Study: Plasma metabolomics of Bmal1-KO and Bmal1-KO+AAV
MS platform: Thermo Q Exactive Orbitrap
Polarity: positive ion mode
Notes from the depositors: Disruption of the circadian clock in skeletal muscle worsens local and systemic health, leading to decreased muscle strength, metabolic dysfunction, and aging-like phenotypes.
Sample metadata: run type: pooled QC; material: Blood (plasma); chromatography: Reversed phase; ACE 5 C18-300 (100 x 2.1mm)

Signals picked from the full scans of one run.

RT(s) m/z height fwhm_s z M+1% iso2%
37 130.492 9.5e5 2 - - -
37 126.489 8.1e5 3 - - -
37 181.902 7.8e5 2 - - -
37 223.928 7.5e5 2 - - -
37 151.035 7.2e5 3 1 13 14
37 82.538 6.3e5 2 - - -
37 105.003 5.5e5 2 1 12 12
37 81.521 5.3e5 2 - - -
37 91.028 5.1e5 2 - - -
37 128.491 4.7e5 3 - - -
37 210.950 4.6e5 2 - - -
37 179.902 4.5e5 2 - - -
37 108.479 4.5e5 2 - - -
37 97.971 4.2e5 2 1 15 -
37 106.976 4.2e5 2 - - -
37 86.993 3.2e5 2 - - -
37 102.990 2.8e5 2 - - -
37 167.012 2.4e5 2 - - -
37 105.976 2.4e5 2 - - -
37 141.958 5.3e6 4 1 2 -
37 150.014 4.6e6 3 1 4 1
37 99.531 3.1e6 3 - - -
37 98.471 3.0e6 2 - - -
37 182.985 1.5e6 4 1 5 -
37 89.466 1.4e6 2 - - -
37 70.013 1.3e6 2 - - -
37 116.481 1.0e6 3 - - -
37 109.479 6.5e5 2 - - -
37 108.978 4.9e5 2 - - -
37 113.964 4.2e5 4 - - -
37 80.993 4.0e5 2 - - -
37 233.966 3.6e5 2 - - -
37 108.988 3.5e5 2 - - -
37 139.963 3.5e5 3 - - -
37 97.471 3.2e5 2 - - -
37 96.971 2.6e5 2 - - -
37 138.997 2.5e5 2 - - -
37 154.993 2.4e5 3 - - -
38 159.969 2.0e6 4 - - -
38 176.980 6.8e5 3 - - -
39 371.100 2.4e5 34 - - -
39 193.989 2.4e5 2 - - -
39 186.956 3.7e5 36 - - -
40 145.097 7.0e5 2 1 6 -
40 139.982 6.1e5 2 - - -
40 128.070 4.4e5 2 1 7 -
40 163.107 6.2e6 2 1 6 -
40 133.097 2.1e6 2 1 5 -
40 116.071 1.5e6 2 1 6 -
40 115.087 5.3e5 2 1 7 -
40 140.068 1.0e6 5 1 6 -
40 130.086 6.4e5 2 1 5 -
40 147.112 3.5e6 2 1 6 -
41 169.115 4.6e5 2 1 6 -
41 153.121 3.5e5 2 1 8 -
41 139.105 3.2e5 2 1 9 -
41 161.087 3.0e5 2 - - -
41 145.113 2.6e5 2 - - -
41 165.013 2.5e5 3 - - -
41 194.003 7.6e5 2 - - -
41 210.977 2.3e6 2 1 4 -
41 90.977 1.6e6 2 - - -
41 142.990 1.3e6 2 - - -
41 226.951 5.0e5 2 - - -
41 419.031 4.3e5 2 1 9 -
41 262.991 4.0e5 2 - - -
42 179.030 8.5e6 2 1 4 1
42 195.004 4.6e6 2 1 4 1
42 178.029 2.1e6 2 - - -
42 335.070 1.0e6 2 1 8 3
42 231.043 1.0e6 2 1 6 -
42 351.044 9.6e5 2 1 8 -
42 283.057 9.5e5 2 1 6 -
42 299.030 9.3e5 2 1 6 -
42 247.017 8.3e5 2 1 5 -
42 403.057 6.9e5 2 1 8 -
42 387.084 6.2e5 2 1 10 -
42 367.018 6.0e5 2 1 7 -
42 75.003 5.6e5 2 - - -
42 319.096 5.1e5 2 1 8 -
42 267.083 5.0e5 2 1 8 -
42 315.004 4.8e5 2 1 8 -
42 334.069 4.7e5 2 - - -
42 89.069 4.3e5 3 - - -
42 455.071 4.3e5 2 1 11 -
42 439.097 4.1e5 2 1 12 -
42 282.056 3.9e5 2 - - -
42 350.043 3.9e5 2 - - -
42 386.083 3.6e5 2 - - -
42 230.042 3.3e5 2 - - -
42 402.057 3.1e5 2 - - -
42 298.030 3.1e5 2 - - -
42 471.045 2.9e5 2 1 10 -
42 507.085 2.9e5 2 1 11 -
42 371.111 2.9e5 1 - - -
42 559.099 2.8e5 2 1 16 -
42 491.111 2.5e5 2 - - -
42 438.097 2.5e5 2 - - -
42 523.059 2.4e5 2 - - -
42 454.070 2.4e5 2 - - -
42 575.072 2.4e5 2 - - -
42 163.056 7.4e6 2 1 4 1
42 162.055 2.3e6 2 - - -
42 111.043 1.1e6 2 1 4 -
42 127.016 5.6e5 2 - - -
42 125.115 5.6e5 4 1 6 -
42 215.069 4.7e5 2 - - -
42 318.096 3.0e5 2 - - -
42 161.054 2.7e5 2 - - -
42 110.042 2.5e5 2 - - -
42 168.093 3.5e5 2 - - -
42 184.066 3.2e5 2 - - -
43 162.085 5.9e5 2 1 6 -
43 176.100 4.5e5 2 - - -
43 124.094 4.7e5 5 - - -
43 229.082 3.8e5 2 1 9 -
43 247.038 3.7e5 2 1 7 8
43 156.076 6.3e6 3 1 6 1
43 187.135 3.3e5 2 1 8 -
43 203.109 4.3e5 2 - - -
44 158.002 7.0e5 3 - - -
44 181.127 4.6e5 2 1 6 -
44 223.074 6.9e6 2 1 8 4
44 241.030 6.4e6 2 1 7 9
44 158.961 2.2e6 3 1 2 -
44 159.969 6.4e5 3 1 3 31
44 176.971 4.7e5 3 - - -
44 197.100 4.4e5 1 - - -
44 182.985 3.9e5 2 1 8 82
44 175.119 1.8e7 2 1 6 -
44 141.958 1.3e6 2 1 3 17
44 292.197 8.2e5 1 1 14 -
44 130.966 6.8e5 2 - - -
44 128.951 4.4e5 2 - - -
44 99.531 2.8e5 2 - - -
44 90.526 2.7e5 2 - - -
44 106.050 1.8e6 2 1 4 -
44 148.977 6.4e5 3 - - -
44 120.024 5.3e5 3 - - -
44 186.956 3.9e5 3 - - -
44 132.030 3.3e5 2 - - -
44 79.018 3.2e5 2 - - -
44 184.969 2.9e5 2 - - -
44 236.938 2.7e5 2 - - -
44 88.024 2.6e5 2 - - -
45 114.061 4.5e6 1 1 1 -
45 198.087 1.1e6 1 1 8 -
45 152.082 6.2e5 2 1 6 -
45 110.071 5.3e5 2 1 5 -
45 114.562 4.0e5 2 - - -
45 234.951 2.4e5 1 - - -
45 126.022 3.0e6 2 1 2 10
45 134.045 2.2e6 2 1 4 1
45 116.034 3.6e5 2 - - -
45 148.004 3.0e5 2 - - -
45 88.040 2.8e5 2 - - -
45 170.092 1.5e7 3 1 8 -
45 227.113 3.5e6 2 1 9 1
45 90.055 1.9e6 3 1 3 -
45 330.989 3.6e5 2 1 11 -
45 312.979 3.3e5 2 1 10 -
45 140.053 2.4e5 2 - - -
45 124.087 5.3e5 3 1 5 -
46 235.002 1.7e6 3 - - -
46 106.086 2.4e5 2 - - -
46 281.007 1.1e6 3 1 8 3
46 191.012 3.3e5 3 1 7 -
46 216.992 2.7e5 3 1 11 -
47 262.997 4.0e6 3 1 8 -
47 120.065 1.9e6 3 - - -
47 132.065 4.4e6 3 1 5 1
48 241.129 2.3e6 3 1 11 1
48 102.055 2.4e5 4 - - -
48 148.060 6.3e6 2 1 5 1
48 121.068 5.2e6 2 1 1 1
48 130.050 8.4e5 2 1 6 -
48 121.570 5.8e5 2 - - -
49 212.102 2.3e6 2 1 9 1
49 118.086 3.1e6 10 1 5 -
49 176.102 7.6e6 2 1 6 1
49 159.076 2.7e6 2 1 6 1
50 158.961 2.1e6 74 - - -
50 148.977 6.6e5 74 - - -
50 128.951 4.1e5 74 - - -
50 186.956 3.8e5 74 - - -
50 130.966 5.7e5 74 - - -
51 104.071 6.0e6 3 1 5 -
51 87.044 8.2e5 3 1 4 -
51 86.060 4.6e5 2 1 4 -
55 116.071 1.3e7 2 1 6 -
57 141.958 1.4e6 74 1 3 -
57 252.174 4.0e5 2 - - -
57 269.183 3.8e5 1 1 9 -
58 135.095 3.2e7 3 1 4 -
58 162.076 4.6e6 3 1 6 1
58 144.065 4.9e5 3 1 9 -
58 157.077 4.7e5 3 1 4 -
58 93.074 3.8e5 2 1 2 -
58 136.092 3.3e5 3 - - -
59 104.071 3.7e6 2 1 4 -
59 86.060 3.1e5 3 1 4 -
59 227.124 1.0e6 2 1 8 -
59 117.085 7.7e5 3 - - -
60 114.066 1.2e7 2 1 5 -
60 249.106 1.0e6 2 1 8 -
60 136.048 9.3e5 3 1 5 -
62 145.050 4.4e5 2 1 4 4
62 139.042 2.9e6 3 1 5 5
62 161.024 1.8e6 3 1 4 5
66 136.042 1.3e6 3 1 4 5
66 134.027 2.8e5 3 - - -
67 269.061 5.8e6 3 1 9 8
67 112.032 1.2e6 3 1 1 -
67 89.030 7.8e5 3 - - -
67 135.035 3.2e5 3 - - -
69 88.023 1.2e6 62 - - -
69 90.526 9.0e5 1 - - -
69 79.018 8.5e5 2 - - -
69 99.531 8.0e5 72 - - -
69 84.081 3.8e5 102 - - -
72 118.086 9.7e6 3 1 6 -
72 72.081 8.9e5 2 1 5 -
82 204.097 2.8e5 3 1 10 -
91 128.019 5.3e5 73 - - -
91 140.068 6.7e5 31 1 6 -
91 150.058 1.4e7 3 1 5 4
91 133.031 1.4e6 3 1 5 4
91 159.969 9.3e5 73 - - -
91 156.042 4.9e5 41 - - -
91 182.985 4.7e5 73 - - -
91 184.985 4.3e5 73 - - -
91 161.969 3.3e5 73 - - -
91 125.986 3.1e5 75 - - -
91 143.959 2.4e5 74 1 4 38
92 104.053 6.1e5 3 1 5 4
106 176.971 5.7e5 74 - - -
106 105.037 8.5e5 3 1 5 6
106 227.076 2.3e5 3 1 9 10
118 189.019 3.3e5 3 1 7 5
122 154.518 8.7e5 8 2 11 -
122 287.979 3.3e5 8 1 13 42
123 204.019 5.2e5 6 - - -
123 118.086 4.8e6 11 1 6 -
123 212.007 3.6e6 5 2 14 -
124 215.015 8.6e7 4 1 7 2
124 129.018 5.2e7 4 1 5 -
124 147.028 2.6e7 4 1 6 1
124 210.060 2.1e7 4 1 7 2
124 139.002 1.8e7 4 1 7 1
124 157.013 1.6e7 4 1 7 1
124 193.034 9.9e6 4 1 7 2
124 111.008 5.8e6 4 1 6 -
124 308.020 5.8e6 4 2 22 -
124 238.091 3.3e6 4 1 9 -
124 230.989 2.6e6 4 1 9 7
124 409.018 1.4e6 5 1 14 -
124 438.978 1.4e6 5 1 19 37
124 175.023 2.6e7 4 1 7 1
124 437.971 2.7e6 5 - - -
124 253.065 3.8e5 3 - - -
124 407.042 7.8e6 4 1 14 4
124 393.981 4.5e5 5 - - -
124 423.007 3.9e5 5 1 17 -
124 87.008 3.9e5 4 - - -
124 131.022 3.8e5 4 - - -
125 428.977 2.5e5 4 - - -
125 145.512 7.1e5 8 - - -
125 371.100 3.1e5 317 - - -
126 189.004 2.8e5 6 - - -
126 262.996 2.7e5 8 - - -
127 291.950 4.6e5 10 - - -
133 88.023 7.2e5 17 - - -
133 99.531 5.1e5 17 - - -
133 79.018 4.1e5 20 - - -
133 90.526 4.0e5 19 - - -
135 116.053 4.4e5 4 - - -
137 158.961 1.8e6 18 - - -
137 159.969 9.0e5 17 - - -
137 176.971 5.1e5 16 1 3 -
137 182.985 4.3e5 18 1 5 96
137 161.969 3.4e5 17 - - -
137 158.002 2.3e5 19 1 4 -
141 128.951 3.3e5 17 - - -
141 148.977 5.5e5 17 - - -
141 128.019 4.5e5 18 - - -
141 125.986 2.7e5 19 - - -
142 186.956 3.2e5 18 - - -
143 86.097 1.2e6 4 1 5 -
143 130.966 4.4e5 18 - - -
144 132.102 8.4e6 3 1 7 -
144 119.525 2.7e5 2 - - -
146 191.022 9.4e5 7 - - -
146 85.011 6.3e5 1 - - -
146 107.049 4.1e5 313 - - -
146 283.045 2.8e5 3 - - -
146 405.084 2.6e5 3 - - -
146 289.003 4.2e5 5 - - -
147 77.006 7.6e5 4 - - -
147 299.993 4.1e5 5 - - -
147 142.021 8.4e6 5 1 1 -
147 299.005 1.9e6 5 - - -
147 139.042 4.8e5 4 - - -
147 145.029 6.0e7 4 1 4 5
147 269.044 1.3e6 5 1 10 -
147 151.007 1.2e6 5 - - -
147 161.024 6.9e5 3 - - -
147 152.005 5.5e5 4 - - -
147 296.002 3.0e5 5 - - -
147 302.004 2.9e5 5 - - -
147 161.003 2.7e5 5 - - -
147 99.080 2.4e5 5 - - -
147 105.037 3.2e8 4 1 5 5
147 87.027 1.5e7 4 1 5 5
147 297.998 4.7e6 5 - - -
147 106.036 3.0e6 4 - - -
147 134.032 9.8e5 4 - - -
147 143.018 8.4e5 5 - - -
147 301.006 6.8e5 5 - - -
147 227.076 5.1e5 3 - - -
147 160.994 3.5e5 5 - - -
147 91.055 2.9e5 5 - - -
147 303.001 2.9e5 5 1 16 28
148 123.047 2.7e6 4 1 5 5
148 84.081 7.7e5 6 1 5 -
148 85.011 7.7e5 2 - - -
148 203.040 4.4e5 4 - - -
148 144.017 2.9e5 4 - - -
148 140.068 1.2e6 13 - - -
148 329.039 7.1e5 6 - - -
148 140.074 6.7e5 5 - - -
148 101.060 3.5e5 131 - - -
148 142.522 8.1e5 5 - - -
148 150.007 4.5e5 7 2 11 -
149 119.016 3.5e5 7 - - -
149 103.022 2.5e5 8 - - -
149 193.010 3.0e5 9 - - -
150 206.999 4.1e5 10 - - -
150 216.985 6.4e5 9 - - -
150 110.519 6.9e5 10 - - -
150 222.971 4.7e5 6 1 7 38
150 221.964 3.9e5 6 - - -
151 119.525 2.5e5 6 - - -
160 142.164 2.8e7 4 1 7 -
160 96.159 2.2e6 4 1 5 -
161 141.158 3.4e6 4 - - -
161 140.152 2.7e5 4 - - -
161 95.153 2.7e5 4 - - -
163 132.102 7.8e6 4 1 7 -
163 86.097 9.7e5 4 1 6 -
163 138.122 2.2e7 4 - - -
163 91.113 2.5e6 4 1 0 -
163 137.118 8.8e5 4 - - -
175 156.042 6.4e5 207 - - -
175 184.985 4.6e5 217 - - -
175 182.985 4.6e5 236 - - -
175 161.969 3.7e5 199 - - -
187 105.037 1.4e6 2 - - -
189 105.037 1.2e6 4 - - -
193 105.037 1.1e6 3 - - -
197 105.037 9.2e5 37 - - -
217 188.101 1.5e7 5 1 3 1
217 171.074 2.2e6 5 1 3 -
217 142.095 1.3e6 5 1 2 -
217 165.054 1.0e6 5 1 9 -
217 128.951 4.5e5 223 - - -
217 123.044 4.0e5 20 1 8 -
217 136.075 3.6e5 5 1 9 -
217 210.083 3.5e5 4 1 3 -
217 187.098 2.6e5 5 - - -
217 129.064 2.4e5 5 - - -
217 182.081 6.2e6 5 1 10 1
217 143.959 2.4e5 202 - - -
218 158.961 2.3e6 270 - - -
218 141.958 1.3e6 202 - - -
218 139.982 2.5e5 203 - - -
219 159.969 9.7e5 189 - - -
219 148.977 7.0e5 270 - - -
230 79.018 7.4e5 4 - - -
248 144.065 1.2e6 5 1 7 -
262 128.019 5.0e5 204 - - -
285 176.971 7.2e5 217 - - -
285 186.956 4.7e5 239 - - -
304 135.945 2.4e5 196 - - -
320 88.024 1.1e6 212 - - -
345 84.081 3.9e5 237 - - -
362 224.127 2.5e5 8 - - -
375 83.061 3.4e5 32 - - -
381 82.538 5.4e5 30 - - -
381 158.002 4.4e5 75 - - -
381 199.987 3.3e5 9 - - -
381 99.513 2.4e5 23 - - -
382 99.512 2.7e5 39 - - -
382 130.008 2.5e5 271 - - -
383 109.074 3.4e5 3 - - -
383 172.106 4.6e7 3 1 3 -
383 126.101 1.3e7 3 1 2 -
383 155.079 4.8e5 3 1 2 -
383 194.088 3.6e5 2 - - -
383 166.086 2.0e7 3 1 10 1
383 120.081 5.6e6 3 1 8 -
